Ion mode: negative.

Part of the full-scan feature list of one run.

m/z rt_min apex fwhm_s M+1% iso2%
371.996 1.41 5.1e0 3 - -
242.081 1.42 1.3e1 2 - -
511.892 1.42 1.2e1 5 - -
181.062 1.42 1.0e1 2 - -
142.995 1.42 6.1e0 6 - -
436.032 1.43 3.7e1 4 - -
354.997 1.43 3.5e1 5 - -
361.998 1.44 4.1e1 11 - -
367.983 1.44 1.5e1 3 - -
232.950 1.44 1.2e1 4 - -
737.017 1.44 1.0e1 3 - -
441.998 1.45 3.1e1 6 - -
390.974 1.45 1.0e1 5 - -
495.926 1.45 9.1e0 5 - -
481.926 1.45 9.1e0 5 - -
675.062 1.45 9.1e0 6 - -
704.033 1.45 3.7e1 5 - -
328.052 1.45 3.1e1 5 - -
354.063 1.45 2.8e1 7 - -
356.995 1.45 2.7e1 2 - -
185.057 1.45 1.1e1 4 - -
718.985 1.45 1.1e1 4 - -
804.995 1.45 1.0e1 7 - -
160.005 1.46 5.5e1 6 - -
705.026 1.46 4.8e1 7 - -
330.039 1.46 4.1e1 4 - -
801.994 1.46 2.8e1 6 - -
689.049 1.46 2.5e1 7 - -
707.033 1.46 2.4e1 6 - -
479.956 1.46 1.4e1 4 - -
242.073 1.46 1.3e1 5 - -
620.014 1.46 1.2e1 5 - -
494.898 1.46 9.6e0 4 - -
1012.101 1.46 9.1e0 6 - -
669.081 1.47 5.4e1 6 - -
338.067 1.47 5.2e1 7 - -
314.995 1.47 4.3e1 7 - -
177.032 1.47 2.5e1 4 - -
817.958 1.47 1.5e1 6 - -
153.062 1.47 1.3e1 4 - -
360.990 1.48 4.6e1 5 - -
638.112 1.48 3.2e1 4 - -
652.099 1.48 2.7e1 6 60 -
749.057 1.48 1.4e1 5 - -
166.096 1.48 1.2e1 9 - -
722.991 1.48 8.5e0 5 - -
230.954 1.49 3.6e1 7 - -
135.052 1.49 1.2e1 2 - -
719.992 1.50 2.0e1 4 - -
102.948 1.50 1.2e1 6 - -
358.021 1.51 3.3e1 4 - -
127.052 1.51 6.1e0 3 - -
183.010 1.51 1.4e1 5 - -
167.046 1.51 1.4e1 4 - -
330.034 1.54 2.3e1 3 - -
558.052 1.54 7.1e0 5 - -
440.029 1.55 8.9e0 7 - -
620.012 1.56 1.4e1 5 - -
535.031 1.56 5.1e0 5 - -
417.997 1.57 1.6e1 4 - -
423.019 1.59 8.1e0 4 - -
372.046 1.60 1.5e1 3 - -
111.009 1.61 1.5e1 6 - -
112.988 1.61 8.1e0 7 - -
186.861 1.61 7.1e0 4 - -
145.931 1.62 5.1e0 8 - -
156.897 1.65 6.1e0 7 - -
418.006 1.67 1.6e1 6 - -
162.890 1.67 1.0e1 9 - -
358.021 1.67 3.9e1 4 - -
137.008 1.67 3.9e1 38 - -
228.956 1.68 5.1e0 5 - -
620.008 1.69 1.4e1 5 - -
248.978 1.69 6.1e0 4 - -
196.958 1.70 2.1e1 5 - -
360.009 1.70 1.0e1 3 - -
515.949 1.71 2.1e1 4 - -
381.905 1.71 1.8e1 4 - -
126.949 1.71 1.5e1 7 - -
152.962 1.71 1.3e1 4 - -
195.944 1.71 9.7e0 3 - -
416.994 1.72 9.1e0 3 - -
253.984 1.72 7.1e0 4 - -
346.973 1.72 7.1e0 4 - -
103.918 1.72 6.1e0 3 - -
234.924 1.73 8.1e0 4 - -
186.927 1.73 8.1e0 4 - -
170.937 1.73 1.5e1 7 - -
913.267 1.77 2.8e1 5 - -
1076.294 1.77 5.1e0 2 - -
631.169 1.78 2.7e1 3 - -
162.892 1.78 1.2e1 2 - -
102.948 1.78 1.1e1 7 - -
159.889 1.79 6.1e0 13 - -
137.009 1.80 3.9e1 16 - -
272.091 1.80 1.0e1 6 - -
144.063 1.82 8.1e0 5 - -
337.022 1.82 8.1e0 5 - -
565.036 1.83 2.3e1 4 - -
120.993 1.83 1.1e1 4 - -
376.037 1.84 3.2e1 5 - -
133.042 1.84 6.1e0 3 - -
357.966 1.87 2.8e1 3 - -
816.095 1.87 8.1e0 5 - -
306.073 1.88 5.8e1 6 - -
338.047 1.88 1.9e1 5 - -
117.925 1.88 6.1e0 5 - -
766.224 1.89 6.0e1 5 - -
358.989 1.89 3.6e1 5 - -
128.037 1.89 1.9e1 3 - -
709.103 1.89 6.1e1 3 - -
667.060 1.89 6.1e1 4 23 21
635.097 1.89 4.7e1 4 - -
399.146 1.89 4.4e1 4 - -
631.150 1.89 2.5e1 4 - -
150.041 1.89 1.5e1 3 - -
146.940 1.89 5.1e0 4 - -
666.053 1.90 5.4e1 6 - -
1339.397 1.90 3.2e1 4 - -
344.036 1.90 3.1e1 5 - -
116.928 1.90 2.7e1 17 - -
128.033 1.90 1.4e1 3 - -
1341.384 1.90 7.1e0 3 - -
747.052 1.90 5.1e0 4 - -
376.034 1.91 2.6e1 7 - -
673.066 1.91 2.0e1 2 - -
669.691 1.91 1.4e1 2 - -
719.230 1.91 1.0e1 4 - -
565.032 1.93 1.7e1 5 - -
183.013 1.93 1.6e1 5 - -
102.945 1.93 1.3e1 4 - -
156.895 1.93 7.1e0 3 - -
620.030 1.94 1.3e1 3 - -
911.238 1.95 5.4e1 3 - -
162.889 1.95 1.0e1 5 - -
164.893 1.95 6.1e0 6 - -
102.949 1.96 1.6e1 4 - -
186.029 1.96 9.1e0 4 - -
161.043 1.97 1.2e1 5 - -
134.863 1.97 5.8e0 10 - -
102.947 2.00 1.2e1 3 - -
895.247 2.00 1.1e1 6 - -
424.014 2.00 7.1e0 3 - -
137.011 2.00 3.9e1 5 - -
649.094 2.00 1.4e1 4 - -
183.017 2.00 1.3e1 5 - -
582.149 2.00 7.1e0 5 - -
103.918 2.01 1.3e1 5 - -
218.865 2.02 7.1e0 6 - -
113.022 2.03 1.3e1 4 - -
1314.414 2.03 9.1e0 6 - -
425.049 2.04 2.9e1 3 - -
156.892 2.04 6.1e0 4 - -
1007.804 2.04 6.1e0 5 - -
114.055 2.05 5.4e1 3 - -
133.049 2.05 5.2e1 3 - -
217.996 2.05 3.2e1 4 - -
926.272 2.05 7.1e0 4 - -
261.978 2.05 2.3e1 4 - -
422.022 2.05 2.3e1 8 - -
1160.346 2.05 9.1e0 5 - -
765.210 2.06 3.6e1 5 - -
306.077 2.06 1.8e1 4 - -
1191.344 2.06 7.1e0 6 - -
685.185 2.07 5.4e1 6 - -
765.229 2.07 2.8e1 5 - -
130.086 2.07 2.1e1 2 - -
911.229 2.07 7.1e0 4 - -
161.043 2.08 2.1e1 4 - -
1233.353 2.09 7.1e0 3 - -
1080.312 2.10 1.6e1 4 - -
664.089 2.11 1.9e1 5 - -
103.922 2.11 9.1e0 7 - -
146.934 2.11 9.1e0 6 - -
132.876 2.14 5.1e0 4 - -
115.920 2.16 6.1e0 5 - -
565.056 2.16 1.4e1 6 - -
183.018 2.17 1.6e1 7 - -
113.021 2.20 7.1e0 4 - -
161.042 2.21 2.1e1 6 - -
303.068 2.22 4.6e1 3 - -
479.046 2.22 2.8e1 3 - -
272.097 2.24 7.1e0 4 - -
362.034 2.27 1.8e1 4 - -
644.113 2.29 3.7e1 3 54 -
696.032 2.29 2.0e1 3 - -
325.112 2.31 2.7e1 3 - -
147.066 2.32 5.5e1 3 - -
611.134 2.32 5.3e1 11 - -
446.012 2.32 4.1e1 2 - -
161.044 2.32 2.3e1 3 - -
635.111 2.32 5.1e0 5 - -
137.010 2.33 4.4e1 6 - -
574.072 2.33 2.2e1 2 - -
306.076 2.33 1.6e1 10 - -
206.972 2.33 6.1e0 7 - -
113.019 2.33 6.1e0 4 - -
137.007 2.33 3.5e1 7 - -
664.033 2.33 1.4e1 3 - -
102.950 2.34 1.4e1 4 - -
341.096 2.35 8.1e0 4 - -
152.899 2.37 9.1e0 6 - -
183.017 2.38 1.6e1 7 - -
100.934 2.38 5.6e0 4 - -
116.927 2.38 3.1e1 24 - -
115.917 2.39 7.1e0 6 - -
483.058 2.40 1.8e1 3 - -
150.031 2.42 7.1e0 3 - -
313.092 2.43 6.1e0 2 - -
191.037 2.44 1.4e1 3 - -
161.045 2.45 1.3e1 2 - -
101.024 2.45 1.0e1 3 - -
156.897 2.45 5.1e0 6 - -
443.017 2.47 2.1e1 2 - -
306.076 2.47 1.3e1 5 - -
102.946 2.50 2.1e1 7 - -
449.108 2.51 2.1e1 4 - -
103.923 2.52 1.4e1 3 - -
170.829 2.53 6.1e0 6 - -
432.000 2.54 5.2e1 3 - -
611.146 2.55 3.3e1 14 - -
103.916 2.55 1.2e1 4 - -
556.910 2.57 5.2e1 4 - -
147.041 2.57 2.3e1 3 - -
799.032 2.57 8.1e0 3 - -
631.867 2.57 7.1e0 4 - -
487.980 2.58 5.2e1 2 - -
152.898 2.58 3.2e1 4 - -
184.867 2.58 1.9e1 4 - -
530.906 2.58 9.5e0 5 - -
392.019 2.58 8.7e0 6 - -
505.936 2.59 6.4e1 4 - -
248.845 2.59 6.3e1 2 - -
836.043 2.59 5.0e1 2 - -
493.026 2.59 3.1e1 3 - -
247.843 2.59 1.8e1 4 - -
407.318 2.59 1.3e1 4 - -
458.942 2.60 4.3e1 5 - -
500.953 2.60 3.3e1 5 - -
838.045 2.60 2.7e1 3 - -
227.999 2.60 2.0e1 4 - -
116.928 2.62 3.0e1 23 - -
114.052 2.65 1.7e1 5 - -
611.134 2.66 2.2e1 4 45 -
373.010 2.66 1.4e1 2 - -
466.956 2.66 2.8e1 4 - -
415.998 2.66 2.2e1 3 - -
109.028 2.66 1.2e1 4 - -
459.991 2.67 5.5e1 3 - -
153.019 2.67 4.4e1 4 - -
589.040 2.67 2.9e1 2 - -
465.955 2.67 2.5e1 3 - -
369.996 2.67 1.8e1 3 - -
643.125 2.67 7.1e0 5 - -
103.922 2.67 7.1e0 5 - -
108.021 2.68 1.4e1 3 - -
565.050 2.68 1.0e1 3 - -
401.977 2.68 5.1e0 4 - -
647.194 2.70 5.5e0 3 - -
408.022 2.72 2.2e1 3 - -
102.949 2.73 2.0e1 4 - -
183.010 2.74 1.3e1 4 - -
611.134 2.76 2.4e1 9 - -
160.044 2.77 1.6e1 4 - -
121.027 2.77 7.1e0 5 - -
138.054 2.77 3.9e1 4 - -
295.990 2.77 1.0e1 4 - -
422.026 2.78 3.9e1 5 - -
620.017 2.78 7.7e0 6 - -
116.925 2.79 3.4e1 5 - -
134.865 2.79 1.2e1 9 - -
132.867 2.79 5.9e0 5 - -
306.067 2.80 9.6e0 4 - -
400.008 2.82 6.1e0 4 - -
137.008 2.86 4.6e1 43 - -
414.087 2.87 4.2e1 3 - -
102.947 2.87 1.9e1 17 - -
174.881 2.87 7.8e0 4 - -
103.924 2.87 5.9e0 3 - -
376.059 2.87 5.1e0 7 - -
153.053 2.88 1.1e1 3 - -
172.833 2.90 8.1e0 5 - -
132.865 2.91 8.9e0 19 - -
102.950 2.92 2.2e1 5 - -
183.013 2.92 1.6e1 4 - -
125.873 2.92 6.3e0 4 - -
306.074 2.93 7.1e0 4 - -
432.093 2.93 1.8e1 4 - -
168.836 2.95 7.5e0 3 - -
178.979 2.95 5.1e0 4 - -
472.145 2.98 1.1e1 3 - -
116.926 3.00 2.8e1 6 - -
170.841 3.01 5.2e0 5 - -
611.137 3.03 1.6e1 5 - -
376.026 3.03 6.1e0 3 - -
121.024 3.04 6.1e0 12 - -
183.014 3.06 1.2e1 3 - -
406.150 3.06 7.8e0 3 - -
206.974 3.07 1.1e1 3 - -
152.905 3.08 7.1e0 4 - -
408.044 3.09 3.0e1 3 - -
125.868 3.10 7.1e0 5 - -
306.079 3.13 2.8e1 4 - -
534.953 3.13 1.8e1 3 - -
183.018 3.14 2.1e1 7 - -
511.091 3.14 1.5e1 3 - -
115.921 3.15 6.1e0 3 - -
398.031 3.18 3.1e1 3 - -
217.855 3.18 5.1e0 4 - -
170.831 3.20 7.1e0 4 - -
152.008 3.20 1.8e1 2 - -
429.986 3.21 2.8e1 3 - -
153.020 3.21 2.1e1 2 - -
371.100 3.22 4.5e1 2 - -
203.080 3.23 5.6e1 3 - -
135.045 3.24 1.8e1 3 - -
103.922 3.24 1.2e1 5 - -
146.940 3.26 8.1e0 4 - -
475.139 3.27 3.7e1 3 - -
152.895 3.29 1.0e1 4 - -
115.918 3.30 6.1e0 4 - -
767.135 3.31 2.8e1 3 - -
389.119 3.31 1.4e1 4 - -
609.106 3.31 1.0e1 3 - -
553.172 3.31 1.6e1 4 - -
654.142 3.31 8.1e0 3 - -
102.949 3.33 2.4e1 15 - -
183.016 3.34 1.3e1 6 - -
118.989 3.35 7.7e0 4 - -
422.016 3.36 7.1e0 3 - -
512.063 3.38 1.8e1 4 - -
978.103 3.39 5.0e1 3 - -
821.170 3.39 4.3e1 4 47 -
913.123 3.39 3.6e1 4 - -
898.118 3.40 5.3e1 3 - -
813.139 3.40 3.8e1 3 - -
152.894 3.40 3.4e1 8 - -
1048.003 3.40 3.1e1 3 - -
179.881 3.40 2.6e1 3 - -
121.953 3.40 1.7e1 3 - -
955.048 3.40 1.6e1 3 - -
480.055 3.41 6.1e1 5 - -
720.996 3.41 3.5e1 4 - -
953.020 3.41 3.4e1 2 - -
1412.168 3.41 3.2e1 3 - -
448.391 3.41 2.9e1 3 - -
461.031 3.41 2.8e1 4 - -
448.563 3.41 2.5e1 3 - -
195.030 3.41 2.5e1 3 - -
1027.991 3.41 2.2e1 2 - -
1405.081 3.41 1.4e1 3 - -
477.029 3.42 5.3e1 3 - -
541.974 3.42 4.2e1 4 - -
597.929 3.42 3.9e1 3 - -
116.927 3.42 3.6e1 18 - -
247.842 3.42 2.8e1 4 - -
489.019 3.42 2.2e1 4 - -
469.025 3.42 1.7e1 3 - -
517.976 3.42 5.5e1 5 - -
499.969 3.42 4.3e1 6 - -
502.977 3.42 2.0e1 5 - -
1161.294 3.42 1.7e1 3 - -
517.016 3.43 2.1e1 5 - -
537.194 3.44 6.3e1 2 - -
306.973 3.44 1.6e1 4 - -
305.967 3.44 1.2e1 4 - -
385.109 3.46 5.2e1 5 - -
103.917 3.47 1.5e1 2 - -
146.938 3.47 9.8e0 8 - -
183.015 3.48 1.6e1 6 - -
160.037 3.50 3.8e1 2 - -
551.171 3.50 3.5e1 3 - -
160.041 3.51 3.8e1 4 - -
161.052 3.51 7.8e0 5 - -
101.020 3.52 5.1e0 5 - -
193.049 3.53 1.4e1 7 - -
430.131 3.53 1.1e1 3 - -
429.138 3.54 4.0e1 3 - -
680.213 3.54 1.7e1 4 - -
162.983 3.54 1.3e1 5 - -
152.893 3.54 9.7e0 5 - -
624.153 3.55 2.0e1 4 - -
125.870 3.56 6.1e0 5 - -
455.098 3.57 2.7e1 3 - -
493.096 3.57 2.1e1 5 - -
609.170 3.57 1.9e1 2 - -
494.103 3.58 1.5e1 4 - -
103.920 3.58 1.1e1 7 - -
175.055 3.58 7.1e0 9 - -
443.102 3.59 6.1e0 5 - -
118.994 3.59 7.1e0 5 - -
262.863 3.59 6.1e0 3 - -
549.251 3.60 5.9e1 3 - -
137.008 3.60 4.1e1 11 - -
206.964 3.60 7.1e0 5 - -
134.981 3.60 6.8e0 4 - -
102.948 3.62 2.2e1 15 - -
491.128 3.62 2.1e1 5 - -
493.124 3.64 1.8e1 5 - -
494.119 3.64 1.1e1 4 - -
